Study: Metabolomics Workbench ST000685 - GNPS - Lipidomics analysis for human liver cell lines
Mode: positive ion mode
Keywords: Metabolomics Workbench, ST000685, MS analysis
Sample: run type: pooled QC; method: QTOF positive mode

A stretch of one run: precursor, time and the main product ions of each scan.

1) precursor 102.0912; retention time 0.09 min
m/e: 58.066 60.045 60.081 74.096 102.089
INTENSITY: 5 100 35 3 61

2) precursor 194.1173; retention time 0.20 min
m/e: 58.066 77.038 79.054 107.047 135.040 135.088
INTENSITY: 8 5 2 40 100 2

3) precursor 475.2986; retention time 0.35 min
m/e: 85.075 133.086 172.093 203.117 216.142 227.121 251.046 307.107 329.160 341.110 355.126 359.184 363.171 379.170 385.911 397.189 401.169 412.118 415.192 415.303 419.232 443.140 457.131 457.164 457.225 457.261 459.285 473.674 475.296
INTENSITY: 2 4 7 4 4 4 54 48 5 5 4 3 100 5 3 8 12 4 4 3 53 7 4 19 12 4 2 10 90

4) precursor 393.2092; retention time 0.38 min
m/e: 96.923 98.919 112.895 114.892 116.888 136.940 138.936 212.871 212.971 228.975 234.918 250.939 252.856 260.929 276.901 292.874 292.903 294.872 294.928 294.981 295.874 310.842 310.862 310.905 332.956 393.209
INTENSITY: 2 2 14 21 1 7 1 1 2 1 1 1 4 2 2 4 2 27 12 1 1 1 1 1 1 100

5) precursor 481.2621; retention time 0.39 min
m/e: 136.939 202.969 218.942 234.916 284.972 300.946 316.920 382.950 398.921 481.261
INTENSITY: 100 8 70 18 7 70 78 14 10 20

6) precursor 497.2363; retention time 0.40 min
m/e: 136.940 218.943 234.917 300.946 316.920 332.894 398.923 414.897 497.236
INTENSITY: 33 22 16 11 35 6 11 2 100

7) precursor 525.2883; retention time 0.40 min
m/e: 112.895 114.893 136.940 165.967 180.967 234.919 262.925 262.981 263.011 263.046 270.829 278.900 278.952 284.972 294.870 307.023 327.048 344.991 345.009 345.091 360.902 360.957 368.856 382.973 426.931 427.064 442.908 442.962 443.153 443.914 464.911 465.006 465.078 465.172 481.272 525.285
INTENSITY: 4 5 4 5 2 2 7 5 3 7 2 14 9 3 3 2 2 2 3 4 5 22 2 4 3 3 7 4 4 4 2 2 2 2 2 100

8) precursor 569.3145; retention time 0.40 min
m/e: 136.941 218.942 234.914 291.036 291.070 292.875 307.013 307.070 308.013 316.919 316.939 317.923 322.885 365.109 373.973 389.015 389.092 389.111 404.988 429.019 449.196 469.113 470.892 470.909 471.017 471.100 471.195 471.889 471.998 486.991 487.039 487.201 509.141 551.186 567.183 569.309
INTENSITY: 11 7 3 7 3 4 93 5 6 8 3 4 3 4 7 17 4 3 10 3 3 6 6 4 36 4 5 5 4 19 3 9 5 6 4 100

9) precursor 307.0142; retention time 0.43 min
m/e: 112.894 151.071 160.076 166.950 167.085 208.962 224.984 225.036 230.080 247.072 307.014
INTENSITY: 3 1 1 5 1 1 2 1 2 1 100

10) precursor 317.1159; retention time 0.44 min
m/e: 136.940 218.943 234.917 317.115
INTENSITY: 100 43 18 20

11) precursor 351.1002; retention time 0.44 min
m/e: 104.991 112.895 114.891 136.938 168.950 170.958 186.994 253.084 268.830 268.998 269.037 275.069 291.038 291.091 333.162 351.099
INTENSITY: 16 6 2 2 1 2 35 1 4 53 2 1 1 2 2 100

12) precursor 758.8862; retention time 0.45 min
m/e: 136.939 218.942 234.915 283.049 284.970 292.876 300.946 316.920 324.907 332.895 382.948 383.011 398.924 414.897 464.949 478.984 480.927 496.899 497.036 562.751 562.930 562.987 578.905 579.069 579.224 594.877 660.828 660.909 660.964 660.993 661.259 676.875 698.959 699.011 699.126 758.884
INTENSITY: 17 26 15 5 8 4 37 61 4 8 9 5 22 8 11 5 48 30 5 4 31 5 68 5 4 19 5 30 4 7 4 6 4 5 7 100

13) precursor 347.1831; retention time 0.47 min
m/e: 55.023 116.124 136.940 136.979 138.974 155.029 160.903 166.949 172.986 181.056 186.168 199.059 215.061 218.956 227.110 248.962 249.088 255.127 255.242 257.022 260.935 264.972 265.020 265.067 265.130 273.122 283.115 285.027 287.110 287.139 302.980 303.032 312.176 315.133 330.078 347.183
INTENSITY: 1 1 4 2 2 2 1 26 2 5 2 2 2 2 4 4 2 2 2 2 4 4 9 4 4 3 1 3 4 2 4 14 3 7 2 100

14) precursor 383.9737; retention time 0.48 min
m/e: 59.053 120.966 136.941 137.943 138.055 153.078 175.132 196.060 200.036 202.972 218.938 219.946 221.116 236.011 286.054 288.932 293.980 300.945 301.954 302.085 302.144 308.150 324.124 337.974 339.988 346.016 349.234 366.069 367.265 367.277 383.976
INTENSITY: 2 1 11 2 9 5 1 1 13 7 3 7 3 1 1 4 19 3 1 2 5 2 3 5 9 8 1 3 10 12 100

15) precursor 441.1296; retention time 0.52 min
m/e: 277.088 283.049 298.952 381.113 414.214 423.214 441.131
INTENSITY: 3 5 1 2 3 1 100

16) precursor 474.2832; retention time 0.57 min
m/e: 59.063 88.081 88.113 99.096 219.173 385.301 398.250 414.207 415.209 421.324 432.218 457.323 472.778 474.278
INTENSITY: 7 4 67 2 1 2 4 35 4 2 10 7 2 100

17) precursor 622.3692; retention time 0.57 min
m/e: 121.063 219.174 337.103 387.181 622.374
INTENSITY: 3 100 12 7 98

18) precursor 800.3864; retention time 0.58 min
m/e: 398.242 414.215 800.396
INTENSITY: 40 100 13

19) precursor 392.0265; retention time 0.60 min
m/e: 57.072 149.023 152.093 167.036 292.201 302.187 308.189 311.241 331.046 332.052 356.263 369.196 374.241 374.253 374.283 375.245 376.259 377.259
INTENSITY: 5 8 3 5 6 6 8 3 3 3 3 3 4 4 2 4 100 6

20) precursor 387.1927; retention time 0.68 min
m/e: 57.072 71.051 83.051 105.071 175.015 227.046 231.078 275.068 331.131 387.193
INTENSITY: 2 2 4 2 63 7 13 24 100 55

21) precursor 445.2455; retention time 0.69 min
m/e: 59.063 157.100 253.195 271.205 427.284 427.320 445.247
INTENSITY: 33 1 3 7 1 1 100

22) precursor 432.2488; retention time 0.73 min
m/e: 119.085 135.080 175.015 227.046 231.078 275.067 281.138 331.131 387.194 396.297 415.212 432.250
INTENSITY: 19 7 19 2 4 9 4 84 100 2 31 64

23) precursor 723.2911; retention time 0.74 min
m/e: 337.105 409.176 723.289
INTENSITY: 100 20 38

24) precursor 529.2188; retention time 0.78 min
m/e: 143.118 143.153 187.088 263.119 265.104 289.177 307.189 334.119 341.108 376.122 394.140 409.175 427.173 429.197 437.162 439.211 451.179 452.186 456.178 457.186 465.187 467.207 469.071 469.182 469.261 473.145 473.187 487.196 487.280 493.195 493.402 494.390 501.210 511.197 511.366 527.525
INTENSITY: 3 3 4 2 3 6 7 9 3 3 8 24 4 5 5 4 4 4 7 12 3 9 2 38 16 100 4 12 3 4 3 5 10 13 3 3

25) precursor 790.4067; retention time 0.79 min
m/e: 331.130 387.192 398.239 399.244 404.219 414.225 773.378 790.401
INTENSITY: 15 100 3 4 19 3 20 25

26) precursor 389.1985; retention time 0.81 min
m/e: 175.015 176.018 177.019 231.077 232.080 233.082 275.066 276.072 277.073 331.131 332.134 333.135 389.199
INTENSITY: 16 13 14 2 2 3 2 4 7 3 23 81 100

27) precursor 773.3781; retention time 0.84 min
m/e: 331.130 387.192 387.247 388.191 398.241 409.173 495.247 616.181 713.167 713.322 714.137 729.279 773.379
INTENSITY: 27 63 3 4 100 10 28 4 3 7 2 2 71

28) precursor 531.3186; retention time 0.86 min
m/e: 59.062 307.186 331.127 387.197 475.152 489.123 529.680 531.320
INTENSITY: 9 1 1 1 1 1 1 100

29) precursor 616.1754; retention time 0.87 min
m/e: 230.247 498.149 557.164 616.177
INTENSITY: 18 1 12 100

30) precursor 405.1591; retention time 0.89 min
m/e: 175.015 176.018 227.047 231.076 232.087 261.108 275.069 276.070 293.032 331.130 332.133 349.096 387.187 387.329 388.196 405.158
INTENSITY: 21 5 3 4 2 5 4 5 14 17 51 27 4 3 100 30

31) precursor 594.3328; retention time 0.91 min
m/e: 88.113 102.126 310.234 375.129 512.222 534.223 538.270 538.294 552.361 577.323 577.420 594.332
INTENSITY: 13 1 1 1 3 3 11 1 1 1 1 100

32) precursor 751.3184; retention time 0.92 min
m/e: 230.245 365.136 409.176 691.265 691.327 751.320
INTENSITY: 5 100 23 5 3 40

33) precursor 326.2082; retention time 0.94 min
m/e: 59.050 147.114 161.129 179.146 234.058 250.998 285.166 291.234 298.992 326.209
INTENSITY: 1 4 5 3 2 1 5 2 3 100

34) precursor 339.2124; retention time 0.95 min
m/e: 69.067 73.066 91.057 95.088 98.975 102.130 114.961 121.099 123.119 133.102 138.967 158.994 172.940 174.936 191.178 214.947 219.017 239.131 256.964 257.190 274.971 274.982 278.957 279.128 279.230 297.236 307.228 314.975 321.237 339.211
INTENSITY: 1 2 3 3 9 2 6 1 2 1 3 3 3 1 3 7 1 5 21 11 3 4 9 1 13 8 7 1 6 100

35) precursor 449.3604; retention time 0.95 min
m/e: 74.098 83.051 119.087 121.101 131.084 137.132 147.119 163.019 163.146 175.013 175.154 223.168 259.243 260.991 296.210 334.207 337.024 367.140 371.336 376.253 385.346 389.334 389.347 393.086 393.109 395.339 403.352 413.303 413.341 431.352 449.357
INTENSITY: 11 4 4 3 3 3 12 3 3 4 2 2 3 11 3 2 47 14 3 3 9 3 7 100 2 9 18 2 43 59 98

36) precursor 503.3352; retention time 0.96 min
m/e: 59.063 175.012 282.249 420.963 432.351 443.276 461.284 467.387 485.281 485.364 485.402
INTENSITY: 19 13 76 31 28 7 7 22 15 11 100

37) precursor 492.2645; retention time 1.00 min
m/e: 55.056 88.112 104.105 104.116 119.084 125.000 184.071 201.163 251.046 307.110 333.132 363.169 366.270 378.270 389.200 419.236 432.253 432.352 433.225 439.343 456.355 474.296 474.370 474.388 475.266 475.294 475.314 492.262
INTENSITY: 3 48 18 3 4 9 62 10 16 16 5 55 7 7 16 8 7 25 39 5 22 42 9 7 7 29 5 100

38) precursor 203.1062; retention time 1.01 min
m/e: 55.027 82.997 101.009 101.022 105.071 115.053 116.061 121.061 127.056 128.061 129.068 131.050 131.085 133.065 133.101 141.070 142.077 143.054 145.064 146.073 157.060 157.100 159.079 160.051 160.085 161.064 161.095 169.067 170.071 173.107 174.066 175.075 175.109 185.094 188.085 203.104
INTENSITY: 9 12 19 3 20 11 3 10 7 14 3 12 7 5 7 21 13 3 29 27 8 6 6 4 4 6 66 26 13 18 10 4 4 35 13 100

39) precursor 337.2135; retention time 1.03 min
m/e: 59.063 105.069 133.062 137.094 161.095 193.057 216.951 221.117 234.958 235.101 277.082 277.176 319.225 319.264 337.214
INTENSITY: 9 1 2 2 1 3 6 3 2 2 2 3 5 2 100

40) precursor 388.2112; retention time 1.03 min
m/e: 57.084 71.050 83.052 101.058 105.071 111.046 123.084 129.054 129.068 133.085 147.070 161.088 163.076 175.015 176.018 227.049 231.078 232.079 241.181 259.070 267.001 275.067 286.983 303.225 315.136 328.079 331.132 332.134 343.255 346.962 347.152 371.198 371.248 371.314
INTENSITY: 2 3 7 10 9 3 3 21 3 9 2 5 16 47 25 7 14 12 10 9 3 19 5 5 44 2 37 100 3 7 9 46 16 17
